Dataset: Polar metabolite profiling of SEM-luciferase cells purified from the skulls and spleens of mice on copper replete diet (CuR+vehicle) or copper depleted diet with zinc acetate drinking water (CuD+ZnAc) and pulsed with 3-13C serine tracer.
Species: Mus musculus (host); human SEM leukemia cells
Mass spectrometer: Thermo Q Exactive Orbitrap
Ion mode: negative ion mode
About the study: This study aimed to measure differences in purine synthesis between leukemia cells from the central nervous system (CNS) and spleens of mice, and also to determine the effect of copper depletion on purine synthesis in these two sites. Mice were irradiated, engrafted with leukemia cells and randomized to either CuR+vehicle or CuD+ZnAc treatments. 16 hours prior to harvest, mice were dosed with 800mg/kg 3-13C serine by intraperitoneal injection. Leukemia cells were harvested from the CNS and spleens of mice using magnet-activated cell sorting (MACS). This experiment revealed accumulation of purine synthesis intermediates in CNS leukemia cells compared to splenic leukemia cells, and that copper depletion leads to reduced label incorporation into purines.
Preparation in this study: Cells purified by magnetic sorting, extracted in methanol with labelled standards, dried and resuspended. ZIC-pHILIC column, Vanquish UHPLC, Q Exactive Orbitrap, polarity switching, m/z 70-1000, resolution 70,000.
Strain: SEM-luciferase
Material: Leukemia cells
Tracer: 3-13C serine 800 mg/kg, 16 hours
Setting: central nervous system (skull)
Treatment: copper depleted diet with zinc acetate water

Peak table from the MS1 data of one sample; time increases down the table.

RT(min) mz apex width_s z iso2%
5.18 201.997 6.0e5 9 - -
5.18 147.020 5.7e5 11 - -
5.20 159.030 1.9e6 23 - -
5.20 394.909 9.5e5 10 - -
5.20 220.974 6.0e5 23 - -
5.22 99.009 1.3e6 5 - -
5.22 91.717 7.6e5 10 - -
5.22 625.952 6.8e5 38 - -
5.22 230.009 6.5e5 8 - -
5.22 333.020 5.7e5 26 - -
5.24 593.984 8.8e5 22 - -
5.26 790.971 1.7e6 13 - -
5.26 187.042 8.2e5 9 - -
5.26 154.981 8.2e5 26 - -
5.26 380.988 7.8e5 15 - -
5.28 395.039 7.1e5 10 - -
5.30 99.009 2.1e6 5 - -
5.30 394.751 1.8e6 25 - -
5.30 377.055 9.9e5 18 - -
5.30 152.985 7.0e5 8 - -
5.30 94.996 5.6e5 18 - -
5.31 87.884 3.9e6 31 - -
5.31 288.042 1.3e6 13 - -
5.31 154.997 1.1e6 6 - -
5.31 156.001 6.5e5 11 - -
5.31 75.009 5.4e5 6 - -
5.33 791.002 1.7e6 56 - -
5.33 395.996 1.5e6 7 - -
5.33 170.992 7.6e5 12 - -
5.35 150.002 7.4e5 13 - -
5.37 153.993 1.6e6 20 - -
5.39 141.020 2.5e6 20 - -
5.39 595.994 8.8e5 7 - -
5.39 828.898 8.4e5 28 - -
5.39 124.987 4.7e5 15 - -
5.41 415.010 1.5e6 20 - -
5.43 257.874 9.6e5 30 - -
5.43 161.036 4.9e5 13 - -
5.45 87.009 1.7e6 15 - -
5.45 153.992 1.5e6 16 - -
5.45 262.989 8.0e5 30 - -
5.45 761.972 7.7e5 21 - -
5.45 537.010 5.4e5 12 - -
5.45 144.031 5.4e5 18 - -
5.47 146.083 8.2e5 18 - -
5.47 277.010 7.5e5 48 - -
5.47 219.015 6.3e5 12 - -
5.47 73.030 5.2e5 16 - -
5.49 144.002 1.0e6 22 - -
5.49 228.997 6.8e5 14 - -
5.49 257.870 6.2e5 20 - -
5.51 223.083 2.1e6 15 - -
5.51 281.052 1.4e6 12 - -
5.51 790.972 1.2e6 20 - -
5.51 408.049 7.6e5 21 - -
5.51 608.977 6.7e5 24 - -
5.51 152.985 6.2e5 25 - -
5.51 396.998 6.1e5 25 - -
5.53 127.004 1.2e6 35 - -
5.53 134.048 1.1e6 39 - -
5.53 154.004 6.1e5 12 - -
5.53 198.986 5.2e5 10 - -
5.54 425.005 7.8e5 17 - -
5.56 85.030 2.8e6 29 - -
5.56 102.020 2.0e6 18 - -
5.56 306.968 1.6e6 18 - -
5.56 258.000 1.3e6 9 - -
5.56 216.015 1.2e6 22 - -
5.56 394.762 9.1e5 10 - -
5.56 815.925 6.6e5 15 - -
5.56 316.041 6.3e5 70 - -
5.56 156.002 6.0e5 15 - -
5.56 243.063 5.1e5 45 - -
5.56 319.004 5.1e5 20 - -
5.58 409.044 3.4e6 23 - -
5.58 289.038 3.3e6 36 - -
5.58 277.991 1.3e6 28 - -
5.58 226.997 1.3e6 28 - -
5.58 347.027 1.2e6 21 - -
5.58 395.942 9.4e5 24 - -
5.58 112.012 7.9e5 18 - -
5.58 378.972 6.8e5 40 - -
5.58 128.072 5.9e5 17 - -
5.58 98.994 3.3e5 31 - -
5.60 263.041 1.5e6 36 - -
5.60 115.004 9.1e5 21 - -
5.60 595.994 7.6e5 13 - -
5.60 179.057 3.9e5 7 - -
5.62 256.974 5.8e5 7 - -
5.62 722.164 5.4e5 25 - -
5.62 236.969 4.9e5 10 - -
5.64 273.006 6.2e5 8 - -
5.64 407.028 4.8e5 8 - -
5.66 270.043 5.7e5 12 - -
5.66 395.054 4.2e5 5 - -
5.68 537.010 7.6e5 22 - -
5.68 170.010 6.2e5 12 - -
5.68 246.024 4.7e5 10 - -
5.70 100.012 4.1e5 12 - -
5.72 395.016 7.1e5 21 - -
5.72 281.249 3.9e5 14 - -
5.72 235.978 3.5e5 6 - -
5.74 338.959 7.2e5 15 - -
5.74 410.962 5.7e5 14 - -
5.74 585.982 5.0e5 17 - -
5.74 135.971 2.9e5 20 - -
5.76 153.993 8.9e5 16 - -
5.76 112.004 4.4e5 15 - -
5.76 125.900 3.8e5 20 - -
5.78 212.003 6.2e5 31 - -
5.78 815.924 4.8e5 21 - -
5.78 245.016 4.6e5 17 - -
5.78 410.049 4.1e5 7 - -
5.78 84.332 3.3e5 16 - -
5.78 174.002 2.8e5 12 - -
5.78 207.983 2.4e5 5 - -
5.79 126.968 2.9e5 9 - -
5.79 245.031 2.6e5 8 - -
5.81 584.979 1.4e6 32 - -
5.81 822.914 6.7e5 18 - -
5.81 818.597 3.9e5 7 - -
5.81 395.054 3.2e5 12 - -
5.81 292.032 2.9e5 16 - -
5.83 472.944 3.4e5 13 - -
5.83 115.040 2.5e5 14 - -
5.85 605.004 4.5e5 23 - -
5.85 198.015 3.3e5 8 - -
5.87 141.017 3.0e6 37 - -
5.87 726.997 3.6e5 9 - -
5.89 495.978 3.5e5 20 - -
5.89 277.997 3.4e5 6 - -
5.89 226.019 3.3e5 15 - -
5.89 183.013 2.8e5 10 - -
5.89 261.010 2.5e5 6 - -
5.91 122.086 2.9e6 25 - -
5.91 112.988 2.9e6 14 - -
5.91 154.963 8.2e5 10 - -
5.91 719.039 5.1e5 14 - -
5.91 144.067 3.5e5 17 - -
5.91 131.091 3.3e5 23 - -
5.93 110.025 1.0e6 76 - -
5.93 257.993 9.0e5 10 - -
5.93 153.992 7.5e5 31 - -
5.93 153.993 6.1e5 21 - -
5.93 212.984 3.5e5 13 - -
5.97 293.033 5.2e5 10 - -
5.97 147.067 4.4e5 15 - -
5.97 256.975 4.2e5 10 - -
5.97 117.069 2.0e5 6 - -
5.99 140.982 1.2e6 17 - -
5.99 159.011 9.5e5 14 - -
5.99 274.026 8.0e5 11 - -
5.99 115.077 5.9e5 42 - -
5.99 173.026 5.2e5 11 - -
5.99 152.036 5.1e5 13 - -
5.99 362.043 4.9e5 16 - -
5.99 197.481 4.7e5 34 - -
5.99 88.107 3.8e5 20 - -
5.99 337.043 3.7e5 11 - -
5.99 196.060 2.3e5 13 - -
6.01 275.022 2.9e6 14 - -
6.01 760.970 1.9e6 76 1 24
6.01 139.990 1.8e6 16 - -
6.01 121.030 9.9e5 78 - -
6.01 523.076 7.3e5 18 - -
6.01 568.984 4.2e5 14 - -
6.01 115.053 4.0e5 17 - -
6.01 136.994 3.4e5 11 - -
6.02 548.970 2.2e6 13 1 -
6.02 203.037 9.1e5 14 - -
6.02 228.997 4.3e5 9 - -
6.02 785.158 4.2e5 15 - -
6.02 175.014 4.0e5 21 - -
6.02 91.717 3.5e5 10 - -
6.02 169.996 3.2e5 11 - -
6.04 155.001 3.4e6 30 - -
6.04 165.077 1.7e6 28 - -
6.04 395.179 8.8e5 13 - -
6.04 335.063 6.8e5 15 - -
6.04 294.994 6.0e5 38 - -
6.04 625.952 3.8e5 10 - -
6.04 101.061 2.4e5 7 - -
6.06 120.070 2.0e6 23 - -
6.06 207.052 1.6e6 46 - -
6.06 300.018 5.4e5 13 - -
6.06 774.966 4.8e5 14 - -
6.06 556.026 3.5e5 20 - -
6.08 137.025 8.9e5 33 - -
6.08 217.021 7.2e5 32 - -
6.08 381.971 6.9e5 10 - -
6.08 408.048 6.1e5 7 - -
6.08 124.994 5.4e5 23 - -
6.08 315.037 4.8e5 14 - -
6.08 112.041 4.1e5 10 - -
6.08 276.025 3.3e5 10 - -
6.08 155.035 2.5e5 6 - -
6.10 123.999 4.0e6 14 - -
6.10 363.039 1.7e6 16 - -
6.10 142.015 1.2e6 18 - -
6.10 319.049 1.0e6 15 - -
